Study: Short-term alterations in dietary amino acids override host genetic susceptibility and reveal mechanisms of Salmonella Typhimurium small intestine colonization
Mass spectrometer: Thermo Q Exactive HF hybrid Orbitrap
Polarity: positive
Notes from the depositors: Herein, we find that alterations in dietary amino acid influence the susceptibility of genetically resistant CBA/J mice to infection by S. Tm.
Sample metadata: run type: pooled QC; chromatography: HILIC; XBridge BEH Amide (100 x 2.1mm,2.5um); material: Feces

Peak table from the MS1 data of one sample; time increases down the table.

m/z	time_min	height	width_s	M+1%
517.3214	2.06	4.8e5	8	-
544.3396	2.06	1.8e6	14	33
550.3867	2.06	1.4e6	13	-
529.2940	2.06	8.3e5	12	29
623.2822	2.06	8.2e5	6	30
782.5691	2.06	4.7e5	12	53
648.3740	2.07	4.8e5	10	-
289.1393	2.07	4.3e5	6	22
418.3315	2.07	4.0e5	11	35
534.3094	2.08	2.0e6	12	-
516.3000	2.08	1.3e6	11	22
438.2387	2.08	3.9e5	25	36
342.2022	2.08	1.1e6	9	-
139.0502	2.08	6.4e5	4	-
485.2871	2.08	4.0e5	9	-
121.0396	2.08	6.3e5	6	-
279.1339	2.08	6.2e5	6	-
166.0863	2.08	3.9e5	5	-
297.1444	2.09	1.3e6	6	15
116.0705	2.09	5.1e5	27	-
536.3252	2.10	9.3e5	14	-
514.3024	2.10	7.2e5	12	-
535.3129	2.10	5.7e5	12	-
517.3113	2.10	5.6e5	11	25
552.4027	2.10	4.7e5	8	-
542.3240	2.10	4.5e5	13	37
192.0689	2.11	7.5e5	4	-
147.0441	2.11	1.2e6	1	-
413.1740	2.11	4.9e5	7	-
144.0656	2.11	3.9e5	5	-
513.2993	2.14	2.4e6	12	-
538.3866	2.14	7.4e5	12	-
317.1343	2.14	6.4e5	6	-
758.5691	2.15	1.3e6	14	50
703.5746	2.15	7.0e5	8	45
526.3772	2.15	1.8e6	13	17
496.3612	2.15	5.7e5	9	-
510.3556	2.15	2.9e6	13	28
147.0441	2.15	2.1e6	4	12
74.0964	2.16	3.2e6	22	-
222.0761	2.16	1.2e6	5	-
184.0734	2.16	5.5e5	15	-
518.3237	2.18	8.4e5	8	-
116.0705	2.19	5.5e5	13	-
538.4233	2.19	4.0e5	6	-
514.2657	2.19	6.7e5	9	-
997.5848	2.19	4.1e5	10	64
508.3396	2.20	5.0e5	12	-
499.3480	2.21	4.6e5	12	-
402.2849	2.21	1.3e6	9	-
127.0502	2.21	8.9e5	8	-
510.3919	2.21	6.7e5	7	-
124.0828	2.21	5.4e5	12	-
74.0964	2.22	3.0e6	3	-
494.3242	2.22	1.5e6	12	27
417.1178	2.22	5.3e5	12	-
478.2926	2.22	6.1e5	14	-
587.3725	2.22	4.8e5	12	42
496.3182	2.24	5.1e5	12	-
500.3577	2.24	4.7e5	11	-
522.2861	2.24	7.2e5	23	-
216.1020	2.25	5.1e5	8	-
102.1278	2.25	9.1e5	15	-
496.3616	2.25	4.7e5	3	-
74.0964	2.26	2.7e6	3	-
392.2541	2.26	4.5e5	12	-
556.2575	2.27	9.4e5	8	31
331.2048	2.29	1.6e6	12	-
482.3605	2.29	5.1e5	12	-
522.3363	2.29	4.9e5	4	26
139.0502	2.30	6.8e5	1	-
480.3084	2.32	7.8e5	13	-
468.3084	2.32	5.9e5	14	-
516.2796	2.32	4.7e5	15	-
410.1809	2.33	1.1e6	11	23
338.1708	2.33	5.3e5	6	21
517.3534	2.33	5.3e5	15	20
205.0642	2.33	4.5e5	14	-
74.0964	2.34	2.3e6	2	-
981.6204	2.34	4.1e5	8	-
561.3369	2.35	5.6e5	10	39
92.0372	2.36	7.9e5	43	-
328.1865	2.36	7.8e5	10	-
497.2761	2.36	3.2e6	14	-
519.3264	2.36	2.8e6	17	-
121.0396	2.39	1.1e6	6	-
466.2787	2.39	9.5e5	21	30
1001.6060	2.39	8.3e5	13	39
573.3568	2.39	5.1e5	19	-
639.3503	2.39	4.8e5	5	-
129.3305	2.39	4.3e5	17	-
580.3513	2.40	2.9e6	16	31
126.0219	2.40	4.7e5	14	-
652.3260	2.41	5.1e5	6	40
519.3368	2.41	3.0e6	16	-
1000.6036	2.41	2.4e6	14	-
638.3468	2.41	1.1e6	5	-
621.2652	2.41	8.9e5	6	42
468.3448	2.41	5.8e5	8	-
478.2623	2.41	5.2e5	34	39
499.3198	2.41	4.6e5	19	-
74.0964	2.42	2.3e6	1	-
1013.5796	2.42	1.7e6	15	64
995.5692	2.42	1.3e6	12	54
489.3101	2.42	7.2e5	13	-
1030.6060	2.42	6.7e5	11	59
301.1181	2.42	5.8e5	9	19
650.3896	2.42	5.7e5	15	47
498.2684	2.42	5.4e5	13	-
498.2788	2.42	4.6e5	12	-
369.1655	2.42	2.1e6	7	-
340.1866	2.42	6.1e5	7	15
519.1136	2.42	4.1e5	8	-
466.2893	2.43	9.1e5	19	12
151.0754	2.43	6.9e5	10	10
575.3726	2.43	4.6e5	16	-
454.2927	2.43	1.2e6	14	-
520.3297	2.43	7.0e5	14	-
457.3383	2.43	6.5e5	14	-
531.3336	2.45	3.9e5	9	-
556.3301	2.46	7.9e5	17	-
339.1550	2.46	5.7e5	7	27
370.1688	2.46	4.9e5	7	11
534.3189	2.48	4.4e5	15	-
218.0958	2.49	5.3e5	8	9
74.0964	2.49	2.5e6	5	-
243.1340	2.50	2.2e6	7	13
358.2698	2.50	9.6e5	12	-
116.0705	2.50	4.8e5	7	-
160.1081	2.50	6.3e5	10	-
184.1082	2.52	5.0e5	9	13
450.2671	2.53	5.0e5	15	36
150.0914	2.54	5.7e5	7	15
504.3183	2.54	1.5e6	15	-
144.1020	2.56	4.5e5	9	11
74.0964	2.57	2.9e6	4	-
116.1069	2.57	4.3e5	8	-
176.0741	2.57	2.4e6	3	-
566.3358	2.57	5.7e5	18	-
546.3203	2.57	4.0e5	7	28
761.3027	2.59	5.9e5	14	-
74.0964	2.60	3.1e6	3	-
559.3411	2.60	6.9e5	18	-
176.0741	2.61	3.2e6	2	-
925.5200	2.61	5.6e5	6	-
176.1282	2.61	4.9e5	8	-
486.2882	2.61	4.3e5	22	30
461.1079	2.61	4.0e5	10	-
176.0741	2.62	3.4e6	1	-
555.3098	2.63	5.3e5	10	32
374.2537	2.63	4.5e5	11	23
124.0394	2.63	5.6e5	5	-
100.1122	2.64	5.3e5	10	-
176.0741	2.65	3.5e6	4	8
346.2224	2.66	5.6e5	8	-
74.0964	2.69	3.3e6	6	-
162.0761	2.69	3.9e5	17	-
261.1446	2.70	1.2e6	5	-
245.0955	2.70	1.1e6	8	12
467.3198	2.70	4.2e5	8	-
483.3429	2.71	7.6e5	8	28
180.1020	2.71	6.8e5	3	-
296.1605	2.71	4.5e5	6	-
116.0705	2.71	5.5e5	12	-
466.3164	2.72	1.4e6	8	-
92.0372	2.72	7.4e5	10	-
378.2386	2.72	5.8e5	10	22
246.1700	2.73	1.6e6	10	14
443.3227	2.73	4.5e5	14	25
491.1887	2.73	3.9e5	8	-
536.2651	2.74	8.0e5	11	32
786.6005	2.74	5.2e5	22	59
136.0619	2.74	2.8e6	2	-
180.1019	2.75	7.9e5	6	-
176.0740	2.77	7.9e5	4	-
553.2941	2.78	7.5e5	10	34
212.1030	2.78	5.5e5	8	-
92.0372	2.78	6.8e5	3	-
102.1278	2.78	4.1e5	18	9
128.0818	2.79	5.3e5	7	-
195.0765	2.79	3.9e5	7	-
253.1066	2.80	6.5e5	9	-
247.1441	2.82	4.1e5	11	-
344.2066	2.82	8.7e5	8	-
97.0762	2.83	8.7e5	8	-
406.2070	2.83	5.9e5	10	-
252.1058	2.84	4.7e5	3	-
429.2342	2.85	5.0e5	7	-
582.3283	2.88	8.6e5	9	34
541.3022	2.88	4.7e5	9	-
263.1026	2.89	6.9e5	6	-
74.0964	2.90	2.8e6	2	-
302.1961	2.91	1.1e6	7	-
126.0219	2.91	7.4e5	3	-
504.2070	2.91	4.0e5	5	-
344.2542	2.92	1.9e6	17	20
528.3754	2.92	1.0e6	10	-
473.2791	2.92	4.1e5	10	-
74.0964	2.93	2.2e6	2	-
92.0372	2.95	8.5e5	12	-
